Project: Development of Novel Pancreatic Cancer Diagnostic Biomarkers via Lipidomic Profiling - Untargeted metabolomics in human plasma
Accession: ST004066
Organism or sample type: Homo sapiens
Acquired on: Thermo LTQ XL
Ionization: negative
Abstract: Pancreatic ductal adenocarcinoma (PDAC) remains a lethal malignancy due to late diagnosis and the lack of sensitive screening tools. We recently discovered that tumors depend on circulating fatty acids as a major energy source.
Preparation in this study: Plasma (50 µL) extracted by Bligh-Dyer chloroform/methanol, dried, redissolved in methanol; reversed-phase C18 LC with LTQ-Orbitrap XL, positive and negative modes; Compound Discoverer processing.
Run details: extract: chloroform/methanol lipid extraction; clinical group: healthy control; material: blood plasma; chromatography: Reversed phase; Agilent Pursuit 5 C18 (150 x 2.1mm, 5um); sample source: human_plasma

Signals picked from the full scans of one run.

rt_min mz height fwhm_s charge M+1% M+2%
7.25 111.0 1.7e4 25 - - -
7.27 187.1 2.4e4 37 - - -
7.32 852.6 3.1e4 6 1 60 -
7.36 127.0 1.9e4 5 - - -
7.38 722.5 1.1e5 5 1 44 -
7.38 764.5 2.8e4 3 - - -
7.41 469.3 2.8e4 8 - - -
7.44 828.6 7.0e4 20 1 53 -
7.46 113.0 1.1e6 8 - - -
7.47 748.5 1.0e5 8 1 47 -
7.47 495.3 3.7e4 10 - - -
7.47 423.4 3.4e4 10 - - -
7.47 409.4 3.3e4 10 - - -
7.47 187.1 3.2e4 11 - - -
7.47 437.4 3.1e4 10 - - -
7.47 130.0 2.9e4 4 - - -
7.47 141.0 2.8e4 10 - - -
7.48 344.0 2.6e4 5 - - -
7.49 381.4 3.9e4 10 - - -
7.49 395.4 3.6e4 10 - - -
7.49 271.2 3.3e4 12 - - -
7.49 299.3 2.9e4 14 - - -
7.49 285.2 2.9e4 13 - - -
7.49 139.0 2.6e4 7 - - -
7.49 181.0 2.5e4 4 - - -
7.50 157.0 4.4e4 5 - - -
7.50 187.1 4.3e4 3 - - -
7.50 229.2 4.0e4 13 - - -
7.50 293.2 3.5e4 8 - - -
7.50 257.2 3.5e4 12 - - -
7.50 243.2 3.3e4 12 - - -
7.50 201.1 3.0e4 20 - - -
7.50 313.3 2.9e4 5 - - -
7.50 215.2 2.7e4 8 - - -
7.56 131.1 1.8e4 7 - - -
7.57 812.6 2.8e4 4 - - -
7.62 775.6 7.0e4 7 1 42 -
7.62 239.1 2.0e4 105 - - -
7.62 115.1 1.4e4 7 - - -
7.65 778.6 2.6e4 5 - - -
